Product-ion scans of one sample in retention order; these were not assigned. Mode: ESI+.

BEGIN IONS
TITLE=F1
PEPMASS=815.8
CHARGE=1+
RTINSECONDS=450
269.0 33
284.0 21
299.1 22
300.0 13
355.1 100
355.3 15
356.2 39
429.1 22
430.0 14
503.1 24
533.1 13
540.1 24
682.6 27
697.7 17
743.0 14
778.5 35
779.7 13
784.0 14
END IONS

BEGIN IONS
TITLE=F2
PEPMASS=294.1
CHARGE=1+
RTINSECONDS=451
210.9 21
217.3 21
231.1 36
232.9 25
244.7 27
248.2 54
257.2 75
259.0 68
264.8 34
268.1 30
270.0 38
272.4 20
275.1 96
276.2 100
276.6 36
277.1 55
278.3 52
286.1 37
END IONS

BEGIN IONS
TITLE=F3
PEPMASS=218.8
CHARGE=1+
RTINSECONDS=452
144.3 37
155.3 63
177.0 86
177.3 34
178.3 30
179.2 46
182.2 81
184.4 26
193.3 30
195.1 56
195.9 83
199.2 77
199.4 51
200.1 100
201.4 53
202.2 57
203.1 80
211.4 44
END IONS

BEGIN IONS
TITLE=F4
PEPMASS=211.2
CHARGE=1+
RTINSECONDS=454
117.0 23
129.5 14
143.5 17
151.4 14
162.3 15
165.1 18
169.1 12
172.1 33
173.2 100
173.4 39
179.3 20
182.2 13
183.4 27
190.1 11
191.2 11
192.1 28
193.4 19
195.2 26
END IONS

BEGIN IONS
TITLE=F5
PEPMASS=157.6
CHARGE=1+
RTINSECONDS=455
111.6 46
113.3 52
115.4 6
116.3 38
117.3 13
118.5 15
126.0 24
128.6 99
129.3 21
129.8 18
138.2 7
139.6 29
140.2 23
141.7 36
142.4 100
142.7 38
149.8 10
END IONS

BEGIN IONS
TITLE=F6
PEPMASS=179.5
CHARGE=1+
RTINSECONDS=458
110.3 3
114.4 6
120.5 5
121.8 5
125.5 5
127.8 6
137.5 100
137.7 29
138.4 11
146.2 4
148.2 4
150.3 5
151.6 11
160.2 9
161.3 11
161.9 7
163.1 4
168.4 3
END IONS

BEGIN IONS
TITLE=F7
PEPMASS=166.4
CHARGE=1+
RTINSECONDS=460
109.3 16
109.9 4
116.9 4
120.5 96
120.7 6
121.6 3
123.3 12
126.3 100
126.7 22
127.3 5
136.6 12
137.4 3
140.2 7
144.3 17
144.6 3
147.3 6
149.4 21
151.4 4
END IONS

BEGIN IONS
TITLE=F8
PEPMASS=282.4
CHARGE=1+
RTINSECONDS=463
136.4 30
152.4 63
157.3 29
177.2 27
203.1 39
219.0 29
224.1 30
243.2 24
245.4 26
247.3 67
248.2 42
259.9 31
261.5 25
263.2 50
264.3 35
265.3 100
267.2 26
275.1 25
END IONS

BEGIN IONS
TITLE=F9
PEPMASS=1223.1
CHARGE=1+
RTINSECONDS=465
716.0 2
878.0 12
878.3 2
1020.1 2
1040.1 38
1040.3 2
1041.0 3
1223.0 100
1223.2 18
END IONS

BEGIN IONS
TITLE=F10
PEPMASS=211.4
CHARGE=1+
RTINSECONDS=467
138.4 15
148.3 15
152.0 33
154.5 27
168.2 24
169.2 24
171.2 21
173.1 100
175.1 28
176.2 14
177.4 14
179.3 30
180.1 13
187.1 25
192.5 14
193.4 52
194.2 44
195.3 24
END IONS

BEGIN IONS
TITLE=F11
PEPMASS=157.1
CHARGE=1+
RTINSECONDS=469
102.5 8
111.9 18
116.4 21
124.4 4
126.6 12
128.6 25
129.2 7
131.1 45
134.3 100
139.5 54
140.1 30
140.5 12
141.2 52
141.8 9
142.3 24
150.3 22
150.8 30
END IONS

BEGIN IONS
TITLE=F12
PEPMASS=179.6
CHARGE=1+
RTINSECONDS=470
104.6 3
120.5 5
127.6 9
133.5 6
137.4 100
137.6 13
138.3 6
138.5 6
151.5 6
152.1 7
153.6 3
156.9 9
160.5 8
161.4 21
161.8 4
162.4 6
166.9 10
171.2 5
END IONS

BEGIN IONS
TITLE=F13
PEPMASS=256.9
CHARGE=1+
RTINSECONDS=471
117.6 11
143.4 21
181.3 14
195.1 10
212.3 12
215.2 21
218.2 13
219.3 15
220.3 16
227.3 14
229.4 12
233.2 12
237.2 100
237.6 19
238.1 20
239.2 31
240.2 23
252.0 10
END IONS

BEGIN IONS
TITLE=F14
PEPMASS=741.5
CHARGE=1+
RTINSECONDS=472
283.1 28
299.1 100
359.0 19
429.1 75
430.0 46
503.1 84
504.3 24
605.9 14
606.6 26
611.5 18
666.8 17
686.9 14
692.1 14
704.2 16
705.6 16
706.6 18
721.7 15
723.6 17
END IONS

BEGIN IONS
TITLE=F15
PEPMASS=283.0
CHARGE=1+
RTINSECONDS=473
136.5 11
152.3 41
152.5 9
157.3 25
211.3 10
227.5 9
234.3 12
247.4 22
252.0 18
261.9 14
263.0 15
263.5 10
264.1 22
265.3 100
267.2 21
267.4 10
271.3 12
273.3 20
END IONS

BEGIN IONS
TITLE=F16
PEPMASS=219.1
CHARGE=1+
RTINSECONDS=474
106.5 11
145.3 18
176.3 10
177.2 100
179.0 28
180.3 10
187.3 18
189.2 13
192.3 12
195.1 18
195.9 21
198.9 10
200.2 35
202.2 62
202.5 29
203.2 21
204.1 11
209.1 25
END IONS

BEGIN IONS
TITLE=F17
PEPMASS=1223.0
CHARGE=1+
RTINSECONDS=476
716.0 2
858.0 3
878.0 9
879.0 2
1040.1 25
1040.4 3
1222.9 100
1223.2 25
END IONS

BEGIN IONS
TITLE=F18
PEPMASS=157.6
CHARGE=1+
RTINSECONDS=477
109.5 10
111.8 12
112.9 8
114.4 9
128.8 58
129.5 73
130.3 58
131.5 23
132.2 8
134.6 30
138.4 49
139.4 94
139.6 39
140.3 52
141.6 62
142.3 100
142.7 22
END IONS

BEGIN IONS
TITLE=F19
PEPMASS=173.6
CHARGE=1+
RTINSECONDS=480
114.2 10
115.4 29
125.3 11
126.6 14
127.3 81
128.5 54
129.2 11
132.3 58
133.2 11
141.9 16
143.3 100
145.3 11
150.2 16
155.3 25
155.5 15
156.2 46
157.5 19
158.3 16
END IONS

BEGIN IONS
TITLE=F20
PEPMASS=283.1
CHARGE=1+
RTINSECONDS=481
136.5 28
152.3 48
157.4 18
195.4 15
236.3 13
244.0 14
246.1 25
247.3 35
248.1 12
259.8 13
262.0 19
264.0 19
264.3 15
265.2 100
265.6 15
266.2 20
266.8 13
274.0 12
END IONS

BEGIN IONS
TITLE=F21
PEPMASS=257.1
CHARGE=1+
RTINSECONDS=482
153.4 60
169.4 32
177.5 31
182.4 45
187.2 43
199.0 35
210.1 39
211.3 35
215.1 38
216.9 61
220.3 36
222.3 31
223.1 38
238.2 75
238.6 42
239.3 81
241.1 100
248.0 35
END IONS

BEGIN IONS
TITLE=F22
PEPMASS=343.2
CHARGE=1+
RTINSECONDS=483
138.4 7
185.4 4
213.3 6
230.3 6
283.5 5
286.3 3
300.8 3
301.8 5
303.8 3
306.2 4
307.2 100
307.4 7
308.1 15
310.6 5
322.3 7
324.2 4
325.2 17
327.2 5
END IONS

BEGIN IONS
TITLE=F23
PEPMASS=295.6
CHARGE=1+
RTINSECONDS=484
164.2 22
203.9 14
206.1 13
252.1 32
257.3 23
259.1 23
261.2 23
263.1 29
263.9 15
265.3 16
266.3 18
270.3 31
274.1 30
276.2 100
277.1 66
278.2 34
279.2 39
287.6 14
END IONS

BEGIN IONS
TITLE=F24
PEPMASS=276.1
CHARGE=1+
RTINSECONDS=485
141.5 18
159.3 15
169.3 17
205.4 30
230.0 30
234.1 34
235.5 25
236.9 59
239.2 35
240.0 39
241.2 39
253.1 20
257.1 100
258.1 40
259.3 56
262.0 41
264.4 26
266.5 19
END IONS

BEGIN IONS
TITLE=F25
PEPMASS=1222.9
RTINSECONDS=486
716.0 2
878.1 13
1040.1 32
1222.9 100
1223.2 23
END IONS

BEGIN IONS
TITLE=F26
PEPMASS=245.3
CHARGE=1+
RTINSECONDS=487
161.8 24
184.3 59
190.3 29
199.4 40
200.2 28
201.2 40
204.1 23
208.2 28
209.6 23
221.1 23
222.1 48
222.7 27
226.3 40
227.1 100
228.2 38
229.1 84
230.1 21
245.1 19
END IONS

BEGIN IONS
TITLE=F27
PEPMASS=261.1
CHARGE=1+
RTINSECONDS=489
112.4 24
126.9 35
136.4 45
145.3 34
147.4 27
189.0 27
202.4 43
219.2 56
224.9 69
233.1 51
236.9 36
239.0 31
242.1 65
243.0 83
244.3 66
245.1 26
248.1 36
251.2 100
END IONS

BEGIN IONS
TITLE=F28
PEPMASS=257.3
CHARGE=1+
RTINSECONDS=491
103.6 29
157.3 39
162.4 31
163.4 38
188.0 38
201.3 53
213.0 53
215.2 81
217.2 45
219.2 63
221.4 29
230.2 37
236.1 54
238.1 83
239.1 100
239.3 33
241.1 100
242.2 49
END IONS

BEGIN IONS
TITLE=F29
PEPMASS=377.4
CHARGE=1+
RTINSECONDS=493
245.3 33
246.3 24
248.9 28
262.1 28
286.0 35
332.1 32
334.2 31
340.2 25
341.1 28
341.8 23
347.9 24
354.1 33
354.7 50
358.2 100
359.1 28
360.4 27
361.0 31
367.1 27
END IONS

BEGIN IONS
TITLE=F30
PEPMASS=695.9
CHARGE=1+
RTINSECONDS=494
261.8 35
289.3 29
372.8 29
379.9 61
403.1 30
552.5 54
582.0 34
594.8 68
623.8 33
625.6 28
638.5 28
657.8 29
658.9 35
659.8 85
660.2 31
661.0 54
661.4 100
662.0 40
END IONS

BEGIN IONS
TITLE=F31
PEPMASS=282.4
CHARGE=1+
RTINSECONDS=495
133.4 25
136.4 23
152.3 47
219.2 27
225.3 34
229.4 21
235.1 29
238.0 22
239.9 44
243.1 37
246.3 29
247.2 51
255.4 25
263.2 57
264.2 29
265.2 100
265.5 44
266.1 37
END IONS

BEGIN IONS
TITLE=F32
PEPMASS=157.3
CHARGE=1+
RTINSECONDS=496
110.6 14
112.6 19
114.0 26
116.5 16
127.5 28
128.5 87
129.3 34
136.4 15
139.3 54
140.3 48
140.5 9
141.2 36
141.6 10
142.4 100
143.5 31
144.4 11
150.1 16
END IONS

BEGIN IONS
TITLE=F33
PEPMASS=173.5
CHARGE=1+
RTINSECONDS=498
115.4 19
116.6 10
125.1 12
127.4 49
128.4 49
129.4 11
132.3 44
132.6 16
141.7 10
143.2 100
143.6 13
144.2 10
150.3 25
155.3 27
156.3 32
156.6 14
158.2 14
163.1 14
END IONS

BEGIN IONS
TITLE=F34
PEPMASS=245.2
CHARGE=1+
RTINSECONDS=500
173.2 25
185.3 24
194.5 38
198.1 31
199.4 52
203.2 42
207.3 29
209.2 35
217.2 55
220.0 25
221.1 61
226.2 74
227.3 100
228.0 68
228.4 31
229.1 26
231.5 60
236.8 96
END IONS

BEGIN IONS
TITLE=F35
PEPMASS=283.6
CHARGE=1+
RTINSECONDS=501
152.3 40
155.5 17
157.3 15
191.3 18
219.2 26
225.3 19
229.6 15
243.0 20
246.0 17
246.9 20
247.3 18
248.3 15
262.0 15
264.3 16
265.3 100
266.2 22
267.1 16
276.9 19
END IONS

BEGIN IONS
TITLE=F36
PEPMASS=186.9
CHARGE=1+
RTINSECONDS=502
111.3 13
127.5 100
127.7 24
128.2 21
130.4 16
132.7 13
140.3 35
147.3 13
149.5 14
157.4 14
158.4 16
164.1 20
167.3 69
167.6 16
168.3 25
169.3 83
170.3 25
171.4 16
END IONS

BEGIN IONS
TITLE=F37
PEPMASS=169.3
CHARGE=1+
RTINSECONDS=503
109.5 18
111.8 15
123.4 100
123.8 24
124.6 10
125.4 9
126.3 15
127.4 18
130.3 10
133.4 21
145.0 7
148.4 11
150.1 11
151.4 48
151.6 31
152.4 15
153.6 9
154.3 15
END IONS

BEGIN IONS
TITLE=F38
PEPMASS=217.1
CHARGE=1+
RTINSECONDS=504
127.6 20
129.4 25
171.4 22
173.1 24
175.2 94
175.6 26
176.1 100
176.5 20
177.1 43
187.1 29
193.3 19
197.6 44
198.2 71
198.7 26
199.2 40
200.3 27
201.2 43
217.5 21
END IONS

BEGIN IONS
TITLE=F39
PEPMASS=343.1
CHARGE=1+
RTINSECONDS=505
157.5 7
227.1 9
277.1 6
280.0 7
284.1 7
298.1 7
303.9 8
305.0 12
306.0 9
307.1 100
307.4 9
308.2 11
314.2 9
315.3 15
320.6 6
324.1 10
325.2 27
326.2 13
END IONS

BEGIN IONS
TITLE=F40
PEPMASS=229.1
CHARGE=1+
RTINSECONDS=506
168.6 17
169.3 15
181.2 13
183.2 14
187.1 100
188.1 11
193.2 11
194.2 17
196.2 9
205.1 30
206.1 36
207.2 11
210.2 50
211.2 50
212.3 22
213.3 16
213.9 12
229.1 11
END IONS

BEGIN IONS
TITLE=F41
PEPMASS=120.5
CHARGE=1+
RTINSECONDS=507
101.3 77
101.9 12
102.5 28
103.0 10
104.5 5
112.0 58
114.3 100
END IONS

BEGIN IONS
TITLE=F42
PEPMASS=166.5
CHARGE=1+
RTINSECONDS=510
113.4 10
120.5 89
120.8 9
121.5 13
125.3 10
126.3 100
126.6 23
129.3 5
131.5 15
137.0 14
139.4 6
144.4 19
147.3 42
147.6 8
148.3 22
149.3 59
150.0 13
151.3 7
END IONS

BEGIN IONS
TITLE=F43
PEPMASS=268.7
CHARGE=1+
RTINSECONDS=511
119.6 12
136.4 100
136.7 29
137.4 11
151.4 11
152.3 12
211.2 18
221.0 13
223.0 20
227.1 12
228.9 11
231.2 24
233.3 13
249.2 20
250.2 21
251.2 27
251.4 15
252.1 19
END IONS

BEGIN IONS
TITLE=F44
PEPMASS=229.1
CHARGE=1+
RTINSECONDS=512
115.5 10
125.4 11
169.3 14
181.3 20
182.1 8
187.1 100
188.2 11
189.2 11
198.2 14
200.0 8
204.5 8
205.1 24
206.3 11
210.2 24
211.2 41
212.1 24
213.2 14
219.7 8
END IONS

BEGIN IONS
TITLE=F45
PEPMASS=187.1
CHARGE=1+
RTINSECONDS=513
110.1 12
117.6 19
127.5 64
127.7 16
128.1 11
136.2 9
142.4 11
143.2 13
147.4 38
151.3 19
159.4 20
163.4 9
164.0 25
168.3 20
169.3 100
169.7 29
170.4 23
173.4 14
END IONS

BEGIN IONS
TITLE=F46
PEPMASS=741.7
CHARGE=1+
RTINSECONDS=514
283.1 16
299.1 85
359.1 27
415.2 17
429.1 74
430.1 29
503.1 100
504.0 51
557.9 17
626.7 16
647.4 16
668.0 29
673.1 31
702.8 17
703.7 47
704.8 20
707.5 16
710.5 40
END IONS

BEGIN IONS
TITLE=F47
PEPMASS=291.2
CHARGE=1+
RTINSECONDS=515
157.3 100
174.0 35
212.0 47
222.0 29
228.2 36
245.2 27
246.1 39
248.2 52
249.1 78
250.1 55
255.0 33
255.9 32
257.1 27
272.2 84
272.5 35
274.1 64
274.8 37
282.3 27
END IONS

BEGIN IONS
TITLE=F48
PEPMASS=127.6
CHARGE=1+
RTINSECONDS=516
100.4 7
101.6 51
106.5 44
109.6 100
110.6 54
111.0 48
111.4 8
112.0 18
112.4 37
117.5 48
118.1 54
119.2 59
125.9 58
127.2 12
END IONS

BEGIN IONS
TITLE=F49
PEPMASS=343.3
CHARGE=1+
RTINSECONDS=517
173.0 11
213.2 9
254.6 10
269.2 7
295.2 7
299.3 11
302.8 16
303.7 7
306.0 7
307.1 100
307.5 11
308.1 11
324.2 7
325.1 16
326.3 19
327.8 7
330.0 7
335.3 12
END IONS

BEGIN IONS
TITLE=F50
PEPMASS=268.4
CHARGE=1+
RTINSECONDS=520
123.6 11
136.3 100
136.6 19
208.0 7
211.2 7
221.6 8
222.1 7
227.0 9
231.1 18
233.2 6
237.0 9
241.1 8
242.7 10
249.2 28
250.2 15
251.3 27
253.4 9
255.0 7
END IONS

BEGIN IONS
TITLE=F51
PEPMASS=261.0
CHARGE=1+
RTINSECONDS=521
132.3 28
185.2 33
191.1 45
199.2 64
200.2 30
215.1 27
219.1 26
224.0 31
233.2 72
235.5 26
238.1 50
241.3 46
242.2 72
243.2 100
244.2 90
245.1 66
250.8 38
251.3 43
END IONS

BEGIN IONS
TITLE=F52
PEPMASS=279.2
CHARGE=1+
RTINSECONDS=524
120.4 25
149.2 33
190.1 18
205.0 37
205.3 36
218.3 27
233.9 29
237.0 100
239.0 19
250.4 20
251.1 27
252.8 18
253.9 21
255.1 33
256.6 48
260.1 33
261.2 59
263.4 47
END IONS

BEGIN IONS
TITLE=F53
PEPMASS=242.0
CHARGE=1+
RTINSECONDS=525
113.5 26
142.3 16
153.4 20
183.2 36
195.3 18
201.1 48
203.6 17
205.2 50
205.4 29
213.2 26
215.2 24
220.1 41
221.1 16
223.3 51
223.5 49
224.3 51
225.2 100
226.3 75
END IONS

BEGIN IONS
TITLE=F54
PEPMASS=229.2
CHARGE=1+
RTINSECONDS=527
139.2 8
169.3 18
175.4 11
178.5 8
181.3 25
183.4 11
184.1 14
187.1 100
187.5 12
188.2 9
201.2 8
205.1 8
206.1 17
210.1 11
211.2 51
212.1 13
212.4 13
214.1 11
END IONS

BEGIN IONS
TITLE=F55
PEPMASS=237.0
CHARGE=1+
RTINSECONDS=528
125.5 15
128.6 12
174.0 27
178.2 18
192.3 46
193.3 34
195.0 48
200.2 12
206.4 13
207.4 19
209.4 14
214.0 87
215.4 18
215.8 13
218.2 48
219.2 100
223.3 25
223.6 19
END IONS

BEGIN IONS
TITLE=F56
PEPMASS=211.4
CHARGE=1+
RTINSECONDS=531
117.6 15
135.7 18
159.3 15
165.2 22
167.2 13
171.2 32
173.2 100
173.4 17
179.4 43
180.4 18
181.1 36
182.3 13
183.5 14
184.3 12
192.2 32
193.2 83
194.2 26
195.2 17
END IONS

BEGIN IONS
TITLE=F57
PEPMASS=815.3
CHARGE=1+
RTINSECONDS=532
269.0 34
285.1 23
299.1 12
355.1 100
355.4 14
356.1 22
359.0 23
491.1 19
503.1 25
504.0 21
538.3 15
671.1 17
700.0 11
743.1 11
777.0 12
779.7 13
794.9 11
796.8 25
END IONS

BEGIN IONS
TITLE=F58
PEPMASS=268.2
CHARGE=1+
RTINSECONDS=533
136.4 100
206.9 10
210.3 13
227.0 27
228.0 15
229.1 33
231.1 29
233.1 11
233.5 11
238.2 10
244.1 9
249.2 27
250.2 25
251.4 46
252.1 11
253.3 11
258.2 35
259.8 10
END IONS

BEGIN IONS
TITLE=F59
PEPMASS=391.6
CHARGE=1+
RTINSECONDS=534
149.3 66
167.3 66
260.7 30
279.2 100
281.8 44
302.0 31
306.0 34
312.3 27
348.9 33
355.2 34
360.6 26
363.3 46
367.0 45
372.2 43
373.3 64
374.3 73
375.3 27
380.6 50
END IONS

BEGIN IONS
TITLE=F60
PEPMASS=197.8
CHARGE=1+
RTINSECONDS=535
141.5 26
143.3 14
154.4 13
155.3 26
157.3 17
161.1 16
163.3 15
167.4 39
169.5 18
173.2 13
175.1 21
179.2 100
180.2 31
180.6 28
181.3 22
182.9 29
185.3 29
190.8 39
END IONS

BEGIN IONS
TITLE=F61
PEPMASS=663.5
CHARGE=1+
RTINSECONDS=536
384.9 11
493.0 10
495.3 40
496.3 34
502.6 12
534.1 11
548.9 12
551.3 77
552.4 23
600.1 23
607.4 100
608.4 24
626.7 14
628.0 19
644.5 15
645.2 17
645.7 12
647.3 27
END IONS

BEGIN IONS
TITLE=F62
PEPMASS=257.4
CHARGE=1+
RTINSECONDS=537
150.5 21
159.4 22
169.1 27
185.3 27
187.1 26
197.3 38
199.0 22
214.9 25
218.0 29
219.5 27
229.1 47
233.2 33
234.1 100
239.2 95
240.1 76
241.0 71
242.3 37
250.6 30
END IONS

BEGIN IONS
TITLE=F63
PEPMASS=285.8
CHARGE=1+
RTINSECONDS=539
132.4 39
135.4 44
149.5 44
150.3 28
152.4 84
201.3 49
215.2 72
225.4 38
229.3 34
241.2 73
244.2 32
262.0 35
266.2 100
266.9 60
268.2 94
268.9 71
274.5 61
276.6 30
END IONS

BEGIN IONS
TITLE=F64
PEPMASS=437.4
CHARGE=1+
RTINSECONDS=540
293.5 47
309.3 46
354.1 52
355.1 51
357.4 50
367.1 47
371.2 45
390.3 70
402.0 45
409.3 74
416.0 65
418.5 45
420.2 100
420.7 56
421.1 84
423.8 83
426.3 64
427.2 97
END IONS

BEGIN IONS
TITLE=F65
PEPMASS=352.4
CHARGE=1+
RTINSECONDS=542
133.4 2
161.3 2
203.4 2
226.1 2
242.5 3
288.3 3
293.3 3
307.1 4
315.0 2
329.4 100
329.6 13
330.3 18
332.7 2
333.2 3
335.2 6
335.7 2
342.5 3
343.1 3
END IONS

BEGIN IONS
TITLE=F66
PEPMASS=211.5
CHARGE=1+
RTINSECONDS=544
165.4 11
167.1 22
171.3 25
171.8 15
173.2 100
174.1 9
176.1 16
178.1 8
179.2 17
180.3 15
181.1 9
182.2 17
183.3 21
191.2 10
192.1 13
193.2 57
194.2 26
205.3 14
END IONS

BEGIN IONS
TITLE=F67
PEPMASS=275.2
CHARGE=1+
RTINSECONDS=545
149.4 18
171.4 26
187.4 21
231.9 22
233.0 49
233.4 21
234.1 69
235.2 40
239.2 88
245.2 26
256.2 40
257.2 100
258.3 39
259.3 47
259.6 16
262.9 21
265.6 18
267.7 37
END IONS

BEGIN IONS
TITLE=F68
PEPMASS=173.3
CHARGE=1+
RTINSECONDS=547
115.4 30
122.6 27
124.6 25
127.4 69
127.6 24
128.5 98
132.3 92
133.3 27
134.6 32
143.2 100
145.6 25
150.2 35
151.3 31
154.1 47
155.4 26
156.4 91
157.3 37
167.0 73
END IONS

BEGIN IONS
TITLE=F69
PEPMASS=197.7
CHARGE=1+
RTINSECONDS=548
113.5 24
143.3 25
151.1 17
155.2 70
155.5 21
157.3 39
158.0 41
167.3 56
169.3 23
170.3 18
171.3 34
172.3 17
178.3 21
179.3 100
180.3 52
180.9 25
182.1 69
185.6 33
END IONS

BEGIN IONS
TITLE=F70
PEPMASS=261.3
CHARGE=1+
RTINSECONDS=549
136.4 28
177.3 17
215.4 14
216.4 15
217.2 30
219.1 25
226.2 14
227.0 19
232.3 39
233.3 34
234.2 17
235.9 14
242.2 100
243.2 81
244.1 29
244.3 14
245.2 33
250.5 23
END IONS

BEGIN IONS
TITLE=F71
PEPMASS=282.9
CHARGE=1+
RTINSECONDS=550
136.3 29
152.3 21
197.3 16
220.8 13
225.1 45
235.2 19
241.2 11
243.3 26
246.3 18
247.3 43
248.2 11
253.0 15
263.2 13
264.3 10
265.3 100
265.6 15
266.2 43
267.3 21
END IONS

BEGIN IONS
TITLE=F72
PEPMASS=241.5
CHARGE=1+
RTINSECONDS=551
111.4 17
124.6 30
125.6 25
167.3 22
181.2 21
195.2 16
197.2 31
199.2 25
201.1 22
201.6 18
215.3 16
216.1 18
218.3 28
220.1 24
222.3 27
223.2 100
224.0 32
225.2 96
END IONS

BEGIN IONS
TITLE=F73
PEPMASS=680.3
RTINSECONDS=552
245.0 33
346.3 32
540.6 34
541.9 36
543.4 24
544.1 34
547.8 24
550.9 28
554.8 82
567.6 38
584.5 37
585.9 24
612.1 23
621.1 33
642.7 100
660.4 64
661.5 25
672.1 88
END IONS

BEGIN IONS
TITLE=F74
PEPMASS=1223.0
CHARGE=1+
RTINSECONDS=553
716.1 3
858.1 2
878.1 13
879.2 3
1040.1 37
1041.1 6
1222.9 100
1223.2 33
END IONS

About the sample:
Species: Actinobacteria
Mass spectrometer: amaZon ETD
Preparation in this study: 1 L cultures in IPS-2 medium extracted with EtOAc or BuOH; 100 ug analysed by LC-MS/MS on amaZon ETD ion trap.
Study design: Extracts of marine actinomycete strains from a culture library were grown in IPS-2 medium and extracted with ethyl acetate or butanol for metabolomic profiling. The design compares strains and extraction solvents, with no replicates.
Run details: medium: IPS-2; extract: butanol; method: amaZon ETD ion trap; strain: CNX657
Title: actinomycete CNQ796, CNQ027, CNP993, CNP994, CNT335, CNX449, CNX657 extracts
